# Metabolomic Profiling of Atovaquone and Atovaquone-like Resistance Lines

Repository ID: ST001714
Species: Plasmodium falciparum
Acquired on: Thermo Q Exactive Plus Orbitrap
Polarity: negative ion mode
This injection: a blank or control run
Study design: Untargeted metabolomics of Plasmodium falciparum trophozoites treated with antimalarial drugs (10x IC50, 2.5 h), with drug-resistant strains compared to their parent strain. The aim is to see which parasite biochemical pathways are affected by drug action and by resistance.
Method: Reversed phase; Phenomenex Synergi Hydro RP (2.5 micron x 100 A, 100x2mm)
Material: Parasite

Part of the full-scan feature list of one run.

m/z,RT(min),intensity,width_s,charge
201.025,7.78,2.2e5,47,-
368.153,7.78,7.1e4,35,-
306.026,7.78,7.0e4,70,-
131.071,7.78,5.6e4,71,-
147.027,7.79,1.1e5,7,-
151.023,7.79,6.7e4,45,-
170.997,7.80,7.9e4,5,-
156.067,7.80,6.4e4,71,-
111.020,7.81,1.8e5,125,-
389.302,7.81,9.5e4,28,-
161.045,7.81,8.6e4,5,-
241.106,7.81,8.2e4,62,-
105.019,7.81,7.9e4,33,-
114.020,7.81,7.2e4,72,-
245.984,7.83,5.9e4,55,-
226.145,7.84,3.0e5,73,1
162.978,7.85,8.5e4,8,-
218.981,7.85,7.1e4,41,-
357.027,7.86,4.1e5,5,1
94.981,7.86,2.9e5,12,-
225.034,7.86,2.7e5,5,-
421.065,7.86,2.1e5,4,-
221.019,7.86,1.7e5,6,-
297.014,7.86,1.7e5,5,-
116.035,7.86,9.2e4,61,-
201.017,7.86,8.9e4,50,-
407.070,7.86,8.9e4,5,-
166.994,7.86,8.2e4,8,-
305.039,7.86,7.7e4,6,-
299.963,7.86,7.1e4,4,-
338.999,7.86,5.3e4,8,-
145.087,7.87,3.3e5,79,-
135.045,7.87,2.7e5,114,-
226.033,7.87,2.2e5,5,-
149.045,7.87,1.9e5,79,-
101.024,7.87,1.9e5,123,-
171.103,7.87,1.8e5,114,-
222.999,7.87,1.7e5,36,-
311.051,7.87,1.6e5,6,-
439.030,7.87,1.1e5,6,-
221.103,7.87,1.1e5,9,-
318.996,7.87,1.1e5,5,-
258.993,7.87,1.1e5,6,-
349.028,7.87,1.1e5,6,-
224.038,7.87,6.7e4,6,-
149.024,7.87,6.0e4,101,-
297.006,7.87,5.6e4,4,-
133.051,7.88,3.3e5,6,-
128.005,7.88,1.6e5,69,-
401.041,7.88,8.6e4,4,-
287.028,7.88,6.2e4,7,-
141.029,7.89,7.3e4,7,-
305.055,7.89,5.5e4,65,-
224.023,7.90,2.1e5,115,-
149.061,7.91,1.9e5,216,-
141.000,7.91,9.0e4,5,-
144.066,7.91,6.0e4,16,-
276.940,7.91,5.5e4,50,-
176.988,7.92,1.4e5,48,-
127.019,7.92,7.2e4,7,-
210.038,7.93,1.7e5,5,-
166.993,7.93,1.0e5,2,-
276.992,7.93,8.0e4,34,-
169.062,7.93,5.9e4,66,-
169.029,7.94,7.5e4,54,-
270.975,7.94,6.0e4,60,-
99.009,7.94,6.0e4,79,-
197.043,7.94,5.7e4,24,-
157.087,7.95,2.9e5,70,1
143.071,7.95,1.8e5,116,-
122.033,7.95,1.2e5,4,-
217.048,7.95,6.1e4,72,-
387.026,7.96,1.1e5,68,-
141.034,7.96,9.8e4,4,-
165.015,7.97,1.1e5,56,-
221.103,7.97,1.1e5,5,-
191.073,7.98,9.9e4,64,-
151.040,7.98,6.0e4,79,-
162.931,8.00,1.8e5,76,-
203.033,8.00,6.9e4,68,-
343.032,8.02,2.0e5,66,-
159.939,8.02,1.7e5,66,-
265.008,8.02,1.1e5,45,-
148.046,8.02,1.1e5,61,-
340.994,8.02,1.0e5,107,-
203.073,8.02,6.4e4,49,-
100.004,8.02,5.8e4,70,-
155.071,8.03,3.5e5,115,-
141.000,8.03,1.0e5,7,-
141.005,8.03,7.8e4,4,-
203.991,8.03,7.6e4,58,-
279.145,8.03,6.6e4,55,-
291.007,8.04,3.0e5,67,-
122.033,8.04,1.3e5,8,-
168.989,8.04,1.0e5,62,-
349.049,8.04,9.6e4,64,-
311.072,8.04,7.4e4,65,-
161.935,8.04,6.7e4,31,-
141.028,8.05,7.8e4,9,-
127.019,8.05,7.0e4,4,-
